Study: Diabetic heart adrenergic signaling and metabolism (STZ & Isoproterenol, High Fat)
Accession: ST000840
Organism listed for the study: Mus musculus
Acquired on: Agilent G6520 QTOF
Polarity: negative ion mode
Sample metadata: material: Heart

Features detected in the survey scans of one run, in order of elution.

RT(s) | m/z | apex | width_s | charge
555 | 284.251 | 8.2e2 | 37 | -
555 | 938.952 | 7.7e2 | 91 | -
555 | 156.941 | 7.6e2 | 51 | -
555 | 163.828 | 6.8e2 | 61 | -
556 | 330.960 | 7.3e2 | 39 | -
556 | 443.218 | 6.6e2 | 12 | -
557 | 174.049 | 1.0e3 | 9 | -
557 | 276.035 | 9.5e2 | 19 | -
557 | 258.830 | 6.5e2 | 24 | -
558 | 711.903 | 8.6e2 | 16 | -
558 | 172.819 | 6.6e2 | 19 | -
558 | 234.906 | 6.5e2 | 21 | -
560 | 392.266 | 9.0e2 | 15 | -
560 | 937.966 | 7.2e2 | 111 | -
560 | 288.050 | 6.8e2 | 24 | -
561 | 402.117 | 7.0e2 | 25 | -
561 | 280.968 | 6.5e2 | 79 | -
562 | 174.943 | 7.7e2 | 36 | -
563 | 176.890 | 6.7e2 | 10 | -
564 | 234.986 | 1.1e3 | 71 | -
564 | 262.990 | 7.8e2 | 8 | -
565 | 447.237 | 7.1e2 | 21 | -
565 | 227.186 | 7.1e2 | 9 | -
566 | 265.015 | 7.6e2 | 12 | -
567 | 519.091 | 1.1e3 | 5 | -
567 | 198.941 | 8.1e2 | 21 | -
567 | 501.235 | 7.3e2 | 11 | -
567 | 461.248 | 6.6e2 | 15 | -
569 | 275.037 | 9.0e2 | 11 | -
570 | 984.954 | 7.8e2 | 75 | -
570 | 331.078 | 7.1e2 | 9 | -
571 | 316.046 | 8.3e2 | 24 | -
571 | 209.054 | 6.5e2 | 39 | -
573 | 248.035 | 9.6e2 | 14 | -
573 | 433.264 | 8.6e2 | 21 | -
573 | 196.891 | 8.5e2 | 44 | -
575 | 599.205 | 9.2e2 | 35 | -
575 | 233.910 | 8.0e2 | 12 | -
575 | 465.126 | 7.7e2 | 13 | -
577 | 318.130 | 9.8e2 | 18 | -
